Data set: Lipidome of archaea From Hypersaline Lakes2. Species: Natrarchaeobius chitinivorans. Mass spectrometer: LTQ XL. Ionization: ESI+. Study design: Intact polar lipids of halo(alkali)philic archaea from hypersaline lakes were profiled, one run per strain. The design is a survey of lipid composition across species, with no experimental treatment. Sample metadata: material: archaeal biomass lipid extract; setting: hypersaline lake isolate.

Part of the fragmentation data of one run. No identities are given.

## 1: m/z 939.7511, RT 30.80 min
peak_mz               Relative intensity
571.5476              1000
641.5087              776
235.1340              690
589.3221              508
435.3090              490
515.2208              288
217.1344              271
659.4180              263
585.4910              237
505.4302              204
427.3486              166
356.9852              126
590.0106              116
921.7029              97
716.1865              81
339.3525              79
253.2428              76
389.4383              75
227.1560              60
355.0263              50
436.3295              50
642.6334              48

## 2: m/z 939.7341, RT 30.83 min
peak_mz               Relative intensity
571.4669              1000
435.4256              535
641.5291              414
235.1033              396
515.5431              345
589.6385              318
659.3837              295
572.4190              202
216.9675              196
642.6371              175
505.3991              152
357.3531              108
427.2845              91
660.4884              90
590.4784              81
585.3630              79
586.4459              77
921.7812              63
408.4736              61
355.2400              57
923.7021              49
207.2245              48

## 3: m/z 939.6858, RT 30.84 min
peak_mz               Relative intensity
235.0506              1000
571.4067              868
641.5969              637
589.3588              480
515.3383              375
585.4168              290
505.4771              274
217.0478              262
659.4323              233
357.2560              221
427.4163              209
290.9892              160
211.1945              74
408.7805              65
572.7620              57
922.1113              56
253.2041              53
207.2094              51
642.5895              50
249.1079              50
282.1264              44

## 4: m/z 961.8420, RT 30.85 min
peak_mz               Relative intensity
745.8672              1000
257.0412              867
527.5220              440
746.8862              339
457.4999              300
593.4487              243
959.9849              200
663.4296              200
528.4941              153
681.6997              94
664.5076              73
239.0285              72
807.8524              67
258.0805              52

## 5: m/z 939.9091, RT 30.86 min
peak_mz               Relative intensity
571.4394              1000
435.4374              610
589.3676              561
234.9659              551
641.6019              549
659.5291              489
407.5026              372
217.1381              226
505.4890              204
515.5726              188
427.4438              183
585.4966              166
640.8548              140
921.8303              117
389.4127              100
357.3621              99
280.7569              72
225.0565              69
937.5532              49
339.3154              45
295.0995              40

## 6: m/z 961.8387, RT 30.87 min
peak_mz               Relative intensity
745.8899              1000
257.0148              642
527.4845              276
746.8890              187
457.4371              170
681.7700              142
959.9995              132
807.8351              132
663.5543              127
593.2871              94
238.9669              73
528.7689              43

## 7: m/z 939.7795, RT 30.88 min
peak_mz               Relative intensity
235.0335              1000
589.4521              624
571.4352              532
641.5505              504
435.4228              338
217.1054              302
515.3568              290
505.4864              228
659.4647              193
427.4233              178
572.4713              131
291.0437              128
211.2057              117
319.3652              98
921.8712              94
357.4246              84
197.0902              77
660.7448              75
506.4102              68
339.3608              67
516.4326              65
340.1279              50

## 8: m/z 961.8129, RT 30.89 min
peak_mz               Relative intensity
961.8242              1000
745.9444              108
257.0424              66
527.5262              56
746.8856              31
457.5237              31
959.8475              30
593.4542              25
663.6032              16
807.9393              10
528.4931              8
681.6321              7
238.8333              7

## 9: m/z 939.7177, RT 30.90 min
peak_mz               Relative intensity
571.4318              1000
234.9299              688
641.5566              441
337.3254              375
435.2668              351
659.4940              350
589.4581              308
515.3735              291
217.0479              179
357.4237              157
585.3873              74
505.5530              68
309.2410              57
193.2166              46
339.3680              44

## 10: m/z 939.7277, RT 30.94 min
peak_mz               Relative intensity
571.4965              1000
235.1374              826
641.5667              636
659.4876              551
589.4898              482
435.4756              478
217.1144              323
319.3431              244
505.4613              214
515.2682              175
339.3416              145
291.1041              116
585.3006              99
921.6567              91
389.6569              88
769.9036              58
253.0744              51

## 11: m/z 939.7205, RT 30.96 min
peak_mz               Relative intensity
571.4826              1000
235.0349              827
641.5252              428
659.4157              371
589.3963              352
337.4144              258
435.3260              238
515.3298              212
357.2782              203
339.2381              158
572.4430              154
585.4977              130
217.0189              129
338.3180              115
319.3931              93
921.6550              88
291.1060              87
436.4198              81
590.4590              70
642.3932              70
643.7228              55
723.7326              52

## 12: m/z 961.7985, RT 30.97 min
peak_mz               Relative intensity
745.8976              1000
257.1025              792
527.5828              352
457.4930              281
528.5084              194
959.8295              187
746.9273              170
593.5565              170
807.9124              152
611.4560              88
808.8307              51
663.5047              49
458.4379              49

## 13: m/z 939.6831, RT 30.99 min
peak_mz               Relative intensity
571.4588              1000
234.9937              818
435.5342              394
641.4930              357
659.5583              323
589.4866              200
217.0989              194
357.3879              164
505.3021              116
427.3726              100
389.7534              92
338.8432              86
660.6582              74
588.8481              68
561.6820              56
585.5144              55
514.8626              54
355.1614              52
253.1701              49
642.6924              44

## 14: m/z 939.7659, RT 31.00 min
peak_mz               Relative intensity
571.3937              1000
235.0513              800
435.5004              630
641.5955              582
589.4099              394
407.4109              330
505.6112              205
585.5383              153
515.4875              146
937.7451              128
217.0985              123
659.4997              123
427.4758              111
357.3774              93
225.2420              62
339.3154              59
197.1791              51
921.6478              42

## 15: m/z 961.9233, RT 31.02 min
peak_mz               Relative intensity
745.9482              1000
257.0461              544
527.6068              506
457.4206              225
746.9250              211
663.7087              106
593.9523              101
807.8881              95
959.8798              95
611.3679              93
528.4656              90
681.2411              79
593.3232              78

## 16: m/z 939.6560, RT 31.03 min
peak_mz               Relative intensity
571.3694              1000
235.0193              939
641.4577              793
435.3771              528
659.5392              472
407.4206              388
589.3101              376
505.4492              274
217.1581              227
515.4612              165
585.4019              138
357.4432              98
389.7046              88
355.0363              65
339.2034              50
291.1804              45
937.4918              40

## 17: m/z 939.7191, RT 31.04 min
peak_mz               Relative intensity
235.0996              1000
571.3202              763
435.5057              621
641.4069              535
589.4947              490
659.5103              481
585.4368              381
217.1145              359
505.4803              256
407.3707              254
515.4356              152
408.3983              123
572.5154              122
291.3256              117
922.1108              105
338.2827              88
339.3204              81
642.3848              63
658.8704              56
225.2430              56
590.5406              54
660.5771              53

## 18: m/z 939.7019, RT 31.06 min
peak_mz               Relative intensity
571.4293              1000
641.5882              847
235.0713              671
659.5044              505
435.3737              395
589.3508              331
217.0966              325
515.4678              318
427.3624              308
505.7122              196
291.1487              164
585.3985              112
357.4409              96
587.6845              66
938.0757              51
263.3082              48
277.2148              44
254.9855              43
333.7181              40

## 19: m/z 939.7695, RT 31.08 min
peak_mz               Relative intensity
435.4020              1000
571.4937              845
641.5007              798
235.0977              730
589.4243              483
339.3969              313
659.6031              264
572.5549              246
515.3405              210
505.6785              201
216.9984              198
585.6142              196
291.1199              175
590.3900              173
389.6526              172
642.4197              133
660.6199              94
491.5445              75
197.0908              59
356.9630              49
425.4678              43
516.3411              40

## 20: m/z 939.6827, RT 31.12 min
peak_mz               Relative intensity
571.4250              1000
235.0073              767
435.4722              472
659.5695              362
641.5352              357
585.5411              315
407.4536              299
589.3963              261
515.5001              193
217.0108              173
505.2358              146
642.3488              144
339.3152              109
427.4689              95
357.4377              87
572.4908              82
436.3943              52
291.2009              44
937.6481              44

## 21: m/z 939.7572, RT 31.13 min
peak_mz               Relative intensity
571.5103              1000
235.0856              806
589.4410              800
659.6002              739
435.5081              669
937.6902              624
641.4315              533
217.0306              514
585.4341              252
505.6022              225
389.6706              219
515.2774              213
291.0528              157
319.3684              150
921.6902              149
570.9092              148
660.5292              118
572.4722              101
253.1105              86
339.2471              83
491.2171              55
642.5295              49

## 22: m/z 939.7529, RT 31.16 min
peak_mz               Relative intensity
571.5060              1000
235.0500              957
435.3624              952
641.5137              751
659.4235              592
589.5201              519
515.3007              516
585.5163              227
337.3792              223
291.1572              177
217.0786              143
937.9146              127
660.4152              117
642.4883              108
319.3766              95
409.2761              90
724.0725              84
590.5585              84
263.2679              80
267.3359              73
427.5121              68
572.5838              64

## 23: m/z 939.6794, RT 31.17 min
peak_mz               Relative intensity
641.5638              1000
235.0988              941
571.5272              904
937.8311              886
589.5258              747
337.3862              526
407.4023              373
435.5006              346
515.3962              325
216.9671              312
505.5864              189
585.4825              176
291.2518              161
659.4332              154
921.8804              146
408.9161              117
660.4270              96
253.1891              89
936.5341              77
339.7077              75
263.1367              69
658.5965              54

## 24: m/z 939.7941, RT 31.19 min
peak_mz               Relative intensity
571.4902              1000
234.9987              758
589.4459              354
641.4858              340
337.3169              318
435.3651              304
515.3593              228
505.5407              214
642.5779              208
217.0388              180
339.4029              162
357.3310              147
659.3873              141
937.6726              125
921.8350              117
585.2808              111
291.0159              91
590.5062              78
436.2906              73
427.4450              68
321.0547              51

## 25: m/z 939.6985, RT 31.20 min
peak_mz               Relative intensity
571.3881              1000
235.0656              930
659.5110              888
589.3412              785
641.5784              708
435.4661              674
515.3511              646
937.8168              447
936.7441              308
505.5405              300
585.4684              293
407.6620              246
217.0105              205
357.1559              111
921.7874              107
660.4207              98
291.0162              85
211.1929              74
277.2542              63
642.4809              54
389.3254              51
347.7750              46

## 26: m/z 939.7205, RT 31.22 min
peak_mz               Relative intensity
937.8758              1000
235.0666              499
435.5026              350
641.4651              348
659.5179              333
571.4507              312
589.4623              148
585.4598              92
515.3945              87
936.4684              85
216.9199              77
921.6525              60
389.4052              49
357.2983              42
297.2752              41
569.4572              41

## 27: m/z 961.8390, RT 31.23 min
peak_mz               Relative intensity
961.8411              1000
745.9047              101
257.0698              71
527.7255              51
746.9346              44
959.9312              39
681.6204              34
457.3819              29
611.6171              20
593.4932              17
663.5128              16
807.9747              15
747.6838              13
528.6082              11
683.7902              10
682.5858              9
525.5735              9
664.5939              5

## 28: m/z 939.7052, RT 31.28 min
peak_mz               Relative intensity
641.5424              1000
571.4792              684
235.1250              682
515.3038              286
505.5471              270
659.4602              258
589.5191              254
216.9512              240
337.3293              177
921.8077              150
585.5955              124
427.6694              118
572.6652              56
182.8696              44

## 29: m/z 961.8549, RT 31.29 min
peak_mz               Relative intensity
961.8543              1000
745.9594              126
681.4722              93
257.0079              79
959.7933              49
527.5558              38
746.9533              28
457.4661              25
611.4604              15
682.4884              14
807.7344              12
528.7288              11
683.2403              10
808.7888              9
663.7176              7
612.7368              7

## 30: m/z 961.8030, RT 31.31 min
peak_mz               Relative intensity
257.0652              1000
745.9128              766
527.5500              551
457.4773              488
746.8815              422
593.5683              183
807.8536              55
663.4330              54
